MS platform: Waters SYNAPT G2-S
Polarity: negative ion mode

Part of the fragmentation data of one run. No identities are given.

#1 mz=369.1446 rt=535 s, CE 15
large:
108.989 183.017 315.255 296.249 301.157 300.260 286.046 340.951 108.975 210.102 295.110 234.067 141.931 229.118 260.079
medium:
324.143 64.059 199.008 325.184 351.270 303.849 273.237 130.927

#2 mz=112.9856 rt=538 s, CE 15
large:
99.925
small:
61.586 68.879

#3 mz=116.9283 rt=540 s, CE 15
large:
99.926 116.930 100.925

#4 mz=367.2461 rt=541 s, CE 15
large:
299.262 186.927 272.231
medium:
250.131 227.071 285.081 280.108 339.163 250.059 325.317 307.265 74.913 320.230 119.048 193.035 300.260 96.960 252.132 198.033 310.171 99.924 207.829 136.111 179.883 280.236 297.243 301.149 301.859 98.972

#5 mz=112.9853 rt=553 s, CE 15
large:
99.926
medium:
105.677 100.927

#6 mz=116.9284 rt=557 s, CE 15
large:
116.928 99.930 99.923
medium:
65.084

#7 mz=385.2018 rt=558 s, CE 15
large:
116.930 251.126 81.035 133.066 226.969 299.253 251.014 112.982 255.023 306.043 221.066 353.067
medium:
110.094 116.925 135.858 136.895 325.179 207.104 342.243

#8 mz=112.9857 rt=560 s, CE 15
large:
99.926
medium:
101.660 73.524 111.403
small:
97.931

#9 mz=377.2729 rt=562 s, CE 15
large:
311.168 183.013
medium:
312.172 309.174 313.158 160.037
small:
166.008 119.052 94.980 139.079 305.228 119.048 163.056 184.013 292.137 97.004 263.128 301.023 313.165 304.122

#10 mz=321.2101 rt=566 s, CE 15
large:
321.209 121.030
medium:
197.026 96.959 183.017 253.221 79.959 253.215 116.927 165.143 117.929 274.883 183.009 241.087 257.047 267.028
small:
119.050 202.964 176.932 147.046 171.020 221.027 262.146 283.137 235.927 238.833 223.042 118.941 135.048 201.852 240.979 140.916

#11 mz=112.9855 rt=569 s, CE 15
large:
99.926
small:
64.647 53.398 73.923

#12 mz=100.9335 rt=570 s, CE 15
large:
86.232 100.934

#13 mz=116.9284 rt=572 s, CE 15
large:
99.925 116.929
medium:
100.926 101.928

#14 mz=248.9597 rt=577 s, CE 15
large:
178.991 100.935 181.057 234.112 208.055 219.949 220.932 106.040 95.013 116.929 121.028 145.083 219.067

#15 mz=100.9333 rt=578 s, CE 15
large:
83.930 100.935

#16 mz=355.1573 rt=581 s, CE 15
large:
116.928
medium:
311.169 355.154 293.156 355.161 217.888 99.924 176.900 99.928 313.167 100.934 311.162 205.164
small:
225.222 232.072 138.909 153.014 258.846 117.927 154.000 160.043 188.008 117.109 130.041 136.984 290.091 136.915 150.141 233.119 156.921 86.096 106.981 288.127 337.149 216.046

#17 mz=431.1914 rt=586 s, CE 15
large:
431.192 159.894
medium:
160.902 160.896 365.231 178.911 244.069 161.900 413.181 389.197 143.898 181.161 267.162 388.197 390.220 415.192
small:
162.915 144.902 414.177 369.314 99.928 191.106 368.304 396.169 152.992 188.926 207.099 144.907 365.003 239.167 243.987 250.159 130.063 292.986 381.113 413.159

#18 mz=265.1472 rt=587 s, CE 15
large:
99.928 265.151 96.960 165.980 120.999 195.080 135.006 205.936 181.053 134.007 117.927 83.022 172.070 196.874 135.046
medium:
199.853 150.031 139.032 187.924 205.942 99.922

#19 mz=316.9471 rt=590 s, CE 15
large:
112.985 196.814 258.033 180.061 158.920 116.927 104.108 99.924 197.910 217.892 241.086

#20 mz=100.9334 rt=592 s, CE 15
large:
99.925
medium:
101.402 100.924 100.168

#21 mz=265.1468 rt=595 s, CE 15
large:
223.209 181.067 116.927 165.978 205.936 177.103 199.847
medium:
262.269 265.144 96.959 204.945 89.914 97.929 237.943 99.925 100.086 121.124 166.953 95.951 236.020

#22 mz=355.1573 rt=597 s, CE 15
large:
355.156 116.928
medium:
311.167 99.926 225.223 117.928 100.934 293.161 266.978
small:
265.125 86.955 100.927 291.144 309.152 312.155 293.151 166.014 194.078 294.159 338.146 241.221 85.936 273.117 338.153 277.117 138.912 85.004

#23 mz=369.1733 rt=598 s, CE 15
large:
116.928 369.172 100.932
medium:
141.018 307.175 109.026 311.167 286.089 298.056 117.928 184.051 312.168 314.064 177.037 123.007 196.968 124.009 146.028 240.194 315.254 326.191 71.969 113.025 234.976 283.003 108.990 173.044 325.130

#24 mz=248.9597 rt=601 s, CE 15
large:
121.033 192.080 165.705 162.044

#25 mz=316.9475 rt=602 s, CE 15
large:
185.804 261.063 139.114 149.008 165.016 112.986 139.001 249.008 251.121 108.992 71.050 151.029
medium:
114.932 241.088 164.074 210.068 243.940 206.899

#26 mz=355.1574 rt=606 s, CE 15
large:
116.929 355.158
medium:
311.171 283.268 219.103 84.937 228.011 100.932
small:
178.882 204.991 225.220 223.208 133.026 269.214 337.141 100.057 202.086 287.049 136.915 99.927 125.973

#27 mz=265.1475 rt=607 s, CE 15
large:
167.038 253.043 265.151 206.938 105.022 115.904 161.947 205.939 207.939
medium:
165.981 166.983 221.949 124.016 239.044 138.907 198.063 52.900 204.008 224.043 201.849 207.012

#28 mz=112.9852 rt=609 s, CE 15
large:
99.925 107.779
medium:
80.817 100.650

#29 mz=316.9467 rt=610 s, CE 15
large:
121.029 112.985 138.910
medium:
271.226 58.967 124.027 290.113 116.928 137.023

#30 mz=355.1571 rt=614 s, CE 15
large:
116.929 355.155 100.934
medium:
302.066 138.910 338.057 110.993 99.929 292.147 84.938 220.867 117.931 149.020 310.116 93.071 152.004 248.835 311.171 93.966 173.944 283.001

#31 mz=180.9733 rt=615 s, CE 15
large:
53.368 136.018

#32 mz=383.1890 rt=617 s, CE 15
large:
383.189 116.929
medium:
213.092 126.949 112.984 100.934 132.974 255.068 297.242 313.171 218.931 367.835
small:
243.864 272.101 339.191 117.102 152.046 339.183 188.978 230.911 282.971 316.873 338.227 81.094 182.978 341.203

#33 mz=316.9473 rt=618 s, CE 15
large:
112.986 149.037 116.929 96.959 279.008 243.067
medium:
119.048 181.049 94.006 170.939 247.047 299.006 165.089

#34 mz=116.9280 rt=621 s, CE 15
large:
99.925 116.927
medium:
100.929 101.926

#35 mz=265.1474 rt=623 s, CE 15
large:
265.148 205.933 96.960 201.960 126.062 173.063 199.851 235.042 200.984
medium:
166.959 221.947 223.039 112.015 164.009 99.926 206.938 210.780 198.862 165.978 237.958 216.994

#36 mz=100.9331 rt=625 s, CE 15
large:
100.933 64.893

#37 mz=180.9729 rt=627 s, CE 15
large:
112.987 119.051 150.256 79.593 100.934

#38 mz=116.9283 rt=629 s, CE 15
large:
99.926
medium:
100.925

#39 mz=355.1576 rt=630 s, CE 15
large:
355.155 116.927 311.167
medium:
100.933 355.163 312.169 255.129 219.947 99.924 116.931 293.160 225.101 221.079 132.908 307.175 225.219 244.014 101.928 153.012 165.978 125.902 199.007 229.120 293.127 63.893

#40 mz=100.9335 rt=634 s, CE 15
large:
100.934
medium:
84.930
